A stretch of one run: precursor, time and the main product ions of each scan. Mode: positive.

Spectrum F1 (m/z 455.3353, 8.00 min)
strong (>30%): 147.1146 266.1437 283.2597 291.2360 314.2031 387.2722 455.3337
medium (5-30%): 163.1513 284.2910 343.1992

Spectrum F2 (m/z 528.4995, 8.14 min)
strong (>30%): 272.2548 283.2629 528.4981
medium (5-30%): 141.1445 201.1556 225.0954 245.2273 312.3019 330.3333 466.4523

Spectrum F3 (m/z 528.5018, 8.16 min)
strong (>30%): 244.2272 272.2575 283.2639 311.2917 528.4952
medium (5-30%): 273.2532 290.2691 312.2938 332.6617 402.2782

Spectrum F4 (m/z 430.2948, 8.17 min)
strong (>30%): 171.0957 252.1485 270.1592 311.2962 314.2098 318.1703 340.2133 427.4720 428.3352 430.2888

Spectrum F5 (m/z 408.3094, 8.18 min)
strong (>30%): 108.0422 136.0740 148.1140 164.1040 184.0732 220.1660 250.1815 251.1839 266.1711 271.1603

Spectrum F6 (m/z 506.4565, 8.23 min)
strong (>30%): 200.2007 228.2318 506.4537
medium (5-30%): 62.9828 201.2029 207.0345 229.2358 245.1574 256.2632 415.2667

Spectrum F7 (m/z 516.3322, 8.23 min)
strong (>30%): 248.1271 266.1349 344.1793 404.2090 456.3058 457.3125 516.3268
medium (5-30%): 220.1278 249.1311 341.1834

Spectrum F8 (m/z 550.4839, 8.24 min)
strong (>30%): 244.2238 272.2566 273.2649 550.4789
medium (5-30%): 99.0452 184.0731 378.2312 402.7838 505.2790 521.2927

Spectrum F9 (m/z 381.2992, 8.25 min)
strong (>30%): 112.0267 124.1204 131.0008 149.0111 183.1164 184.0767 223.0440 280.2156 323.2293 343.1980

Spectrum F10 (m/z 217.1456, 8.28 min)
strong (>30%): 98.0520 103.9318 109.1023 113.9413 123.1120 131.0014 149.0125 180.1224 215.1194
medium (5-30%): 112.9879

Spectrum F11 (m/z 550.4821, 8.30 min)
strong (>30%): 244.2252 550.4824
medium (5-30%): 159.1193 171.1427 221.0821 272.2561 352.1105 414.3820 521.2568 547.2933

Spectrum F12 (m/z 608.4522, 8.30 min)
strong (>30%): 608.4497
medium (5-30%): 252.1528 284.3014 312.3127 314.1819 356.8401 401.2920 421.8245 430.3145 430.8139

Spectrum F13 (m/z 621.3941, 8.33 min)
strong (>30%): 529.3229 530.3323 621.3933
medium (5-30%): 102.0527 184.0799 228.1376 263.1275 329.3257 341.2332 379.3324

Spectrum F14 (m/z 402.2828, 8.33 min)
strong (>30%): 159.0441 243.1017 261.1573 279.1613 284.1616 320.2251 346.7011 364.2981 393.7614 402.2858

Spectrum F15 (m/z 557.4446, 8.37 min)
strong (>30%): 378.2882 378.7912
medium (5-30%): 245.1521 260.0718 340.9365 359.2447 378.2328 379.2890 379.7870 502.4119

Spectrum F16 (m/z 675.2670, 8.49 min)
strong (>30%): 135.0052 184.0725 216.9376 407.1415 522.5284
medium (5-30%): 265.3232 297.2506 346.2307 347.2842 365.3188

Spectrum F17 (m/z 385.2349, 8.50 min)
strong (>30%): 124.9973 184.0732
medium (5-30%): 118.9178 143.0911 171.0723 185.0710 192.0673 211.1471 215.1368 311.2009

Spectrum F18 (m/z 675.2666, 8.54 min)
strong (>30%): 133.0823 184.0698 241.2287 301.2035 311.2579 368.2916 401.2089 407.1311 673.4575 675.2621

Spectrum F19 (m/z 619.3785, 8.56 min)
strong (>30%): 118.0927 179.1031 220.9399 288.9142 327.1848 350.9429 356.7833 449.3676 549.3288 619.3835

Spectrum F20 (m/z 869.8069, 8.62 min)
strong (>30%): 534.4844
medium (5-30%): 141.9371 184.0718 200.1948 205.0901 220.9341 361.2002 535.4874 730.6282 787.6382

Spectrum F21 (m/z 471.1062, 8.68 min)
strong (>30%): 172.1150
medium (5-30%): 116.0553 117.0625 139.0727 171.9997 173.1185 185.0837 199.0848 288.2531 361.2040

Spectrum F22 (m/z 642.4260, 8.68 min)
strong (>30%): 157.0985 158.9763 312.2422 320.8553 338.3451 376.2164 603.3854 639.4926 640.5076 642.4281

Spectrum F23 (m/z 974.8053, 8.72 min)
strong (>30%): 463.3001 464.3059 465.3154
medium (5-30%): 355.6952 461.2910 461.3417 466.3228 534.4827 535.4817 768.4893

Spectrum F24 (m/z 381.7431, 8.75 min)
strong (>30%): 184.0703 343.1914
medium (5-30%): 113.0513 193.0886 199.1409 266.2766 317.1289 344.2026 361.2078 363.2140

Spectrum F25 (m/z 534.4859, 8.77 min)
strong (>30%): 256.2625 534.4831
medium (5-30%): 228.2300 257.2686 258.2709 329.2428 330.2445 345.2305 454.2506 531.3950

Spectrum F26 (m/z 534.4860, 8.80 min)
strong (>30%): 256.2636 257.2677 532.8634
medium (5-30%): 228.2308 228.2531 309.2756 346.2011 532.3505 532.6981 534.4880

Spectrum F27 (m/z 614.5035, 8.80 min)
strong (>30%): 312.3236 614.4952
medium (5-30%): 115.0863 311.3031 313.3300 329.2439 361.2039 475.3206 477.3174 612.6076

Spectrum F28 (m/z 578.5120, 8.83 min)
strong (>30%): 578.5101
medium (5-30%): 135.0838 145.0990 267.1730 300.2871 306.2751 309.2689 325.1877 465.2608 576.8715

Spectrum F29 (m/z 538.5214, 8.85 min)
strong (>30%): 179.0695 200.2021 256.2607 257.2665 284.2912 309.2779 310.2781 538.5166
medium (5-30%): 236.1262 365.3324

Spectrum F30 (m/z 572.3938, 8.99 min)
strong (>30%): 572.3911
medium (5-30%): 248.1274 266.1401 267.1394 283.2608 301.3004 400.2479 460.2647 512.3697 570.5450

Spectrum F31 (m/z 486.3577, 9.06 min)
strong (>30%): 374.2300 486.3559
medium (5-30%): 163.0724 226.9644 228.2292 238.9638 262.1046 263.1158 313.3080 375.2345

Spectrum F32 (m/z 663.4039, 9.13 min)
strong (>30%): 603.3830 663.4024
medium (5-30%): 184.0738 359.2567 512.3165 571.3407 571.3740 572.3430 604.3756 660.4470

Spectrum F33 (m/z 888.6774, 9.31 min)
strong (>30%): 625.5178 888.6805
medium (5-30%): 204.0890 270.2643 287.0054 425.4477 626.5217 751.5941 817.6097 818.5637

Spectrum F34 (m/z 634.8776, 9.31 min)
strong (>30%): 226.9505
medium (5-30%): 158.9639 207.1034 207.1635 227.9585 294.9374 411.8234 516.2964 632.4367 633.3607

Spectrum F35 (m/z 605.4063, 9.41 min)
strong (>30%): 605.4007
medium (5-30%): 225.0744 493.2758 545.3796
weak (<5%): 141.8946 233.7747 277.2173 387.8398 602.3657 603.3669

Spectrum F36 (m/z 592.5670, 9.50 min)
strong (>30%): 283.2623 336.3268 592.5621
medium (5-30%): 226.9571 261.1412 305.1729 337.3349 338.3321 531.3696 589.8870

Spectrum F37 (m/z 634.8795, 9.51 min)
strong (>30%): 158.9638 226.9522
medium (5-30%): 137.8721 195.1032 362.9257 521.4065 631.5231 632.4390 632.4749 633.3029

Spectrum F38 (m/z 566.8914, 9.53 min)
strong (>30%): 158.9629 226.9499
medium (5-30%): 67.0949 142.9412 147.0340 181.2237 216.1210 302.3009 312.3159 362.9258

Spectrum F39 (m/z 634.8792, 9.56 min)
strong (>30%): 158.9600 226.9484 632.4355
medium (5-30%): 121.0988 153.9310 248.1543 283.2534 380.3603 465.2833 632.5149

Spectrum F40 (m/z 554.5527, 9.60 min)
strong (>30%): 284.2954 311.2955 554.5497
medium (5-30%): 270.2810 283.2631 284.2635 297.2830 298.3066 302.3112 312.2946

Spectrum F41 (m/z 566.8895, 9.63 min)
strong (>30%): 158.9627 226.9510
medium (5-30%): 90.9809 163.1093 203.1420 205.1616 227.9502 257.2667 284.2916 565.3578

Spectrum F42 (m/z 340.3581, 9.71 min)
strong (>30%): 340.3548
medium (5-30%): 95.0871 102.0920 116.1042 144.1351 146.9810 172.1641 256.2659 284.2995 337.2374

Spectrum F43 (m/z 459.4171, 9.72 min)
strong (>30%): 120.9850 177.0788 184.0784 226.2547 342.2710 443.3462 457.3525 459.4102
medium (5-30%): 190.0000 401.2240

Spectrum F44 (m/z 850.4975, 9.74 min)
strong (>30%): 782.5011 786.5453
medium (5-30%): 184.0720 185.0729 727.4765 782.6391 783.5042 784.4995 787.5314 848.6028

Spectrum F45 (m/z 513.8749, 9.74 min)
strong (>30%): 226.9495 256.2643 510.5676 513.8715
medium (5-30%): 117.0491 118.0540 231.8627 243.9390 249.1173 415.2608

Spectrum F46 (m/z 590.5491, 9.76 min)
strong (>30%): 284.2943 590.5464
medium (5-30%): 101.8498 135.0445 230.2391 283.2590 312.3266 336.3280 338.3395 516.4583

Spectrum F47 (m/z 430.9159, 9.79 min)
strong (>30%): 158.9620 166.1013 226.9554
medium (5-30%): 90.9763 162.9735 247.0873 299.2981 345.2767 373.2672 429.3619

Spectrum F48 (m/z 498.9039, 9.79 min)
strong (>30%): 158.9639 226.9503
medium (5-30%): 88.0932 90.9687 110.0809 157.0985 222.8571 228.9614 459.0538 497.3117

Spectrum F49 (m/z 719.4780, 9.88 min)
strong (>30%): 113.1042 164.0073 175.1468 177.1212 184.0704 226.9473 382.2586 679.4670 716.6197 719.4687

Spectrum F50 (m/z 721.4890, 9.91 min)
strong (>30%): 184.0731 226.9503 361.2702 719.4722 721.4863
medium (5-30%): 219.1463 285.0977 583.3148 623.4051 711.9859

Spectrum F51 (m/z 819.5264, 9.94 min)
strong (>30%): 184.0723 816.5589 817.5742 819.5215
medium (5-30%): 146.9835 226.9545 637.5166 649.7599 759.5200 760.5320

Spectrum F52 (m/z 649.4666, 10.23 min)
strong (>30%): 647.4468 649.4602
medium (5-30%): 213.1024 407.3185 423.2003 535.3229 537.3412 584.4175 589.4489 590.4547

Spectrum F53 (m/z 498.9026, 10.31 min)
strong (>30%): 158.9633 226.9494
medium (5-30%): 90.9752 133.1055 137.1351 151.9144 230.9262 301.2213 362.1990 493.2881

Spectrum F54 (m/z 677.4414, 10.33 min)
strong (>30%): 226.9475 251.1275 266.1729 337.2450 379.3263 397.3371 465.2238 609.4093 675.4913 677.4338

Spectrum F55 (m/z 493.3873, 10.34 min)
strong (>30%): 269.1381 381.2606 493.3904
medium (5-30%): 123.1121 158.9563 190.2059 193.2103 205.1188 365.2261 382.2604

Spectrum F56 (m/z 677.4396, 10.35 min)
strong (>30%): 130.1618 226.9496 311.2480 337.2378 379.3887 397.3390 571.2346 609.4572 675.5279 677.4365

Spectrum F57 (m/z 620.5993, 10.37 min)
strong (>30%): 311.2952 337.3286 620.5991
medium (5-30%): 226.9502 312.2905 336.3281 338.3308 566.6849 617.5388 618.5730

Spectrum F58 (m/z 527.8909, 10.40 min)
strong (>30%): 122.9908 240.2664 483.3947 486.4519 525.2857 527.8872
medium (5-30%): 226.9458 325.1093 331.1911 343.2635

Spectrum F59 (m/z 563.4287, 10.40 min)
strong (>30%): 226.9512 284.2950
medium (5-30%): 158.9654 226.9923 261.1928 311.2964 337.1599 449.2826 561.4089 563.4233

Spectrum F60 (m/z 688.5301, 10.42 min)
strong (>30%): 184.0704 216.9163 226.9485 311.2540 352.8936 631.4138 686.4379 686.4906 686.5384 686.5978

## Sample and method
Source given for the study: Bryozoan and Tunicates
Instrument: maXis
Study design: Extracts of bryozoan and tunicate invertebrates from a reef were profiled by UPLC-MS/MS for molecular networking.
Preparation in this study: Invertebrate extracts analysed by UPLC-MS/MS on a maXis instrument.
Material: invertebrate extract (bryozoan or tunicate)
Method: UPLC-MS/MS, maXis
Data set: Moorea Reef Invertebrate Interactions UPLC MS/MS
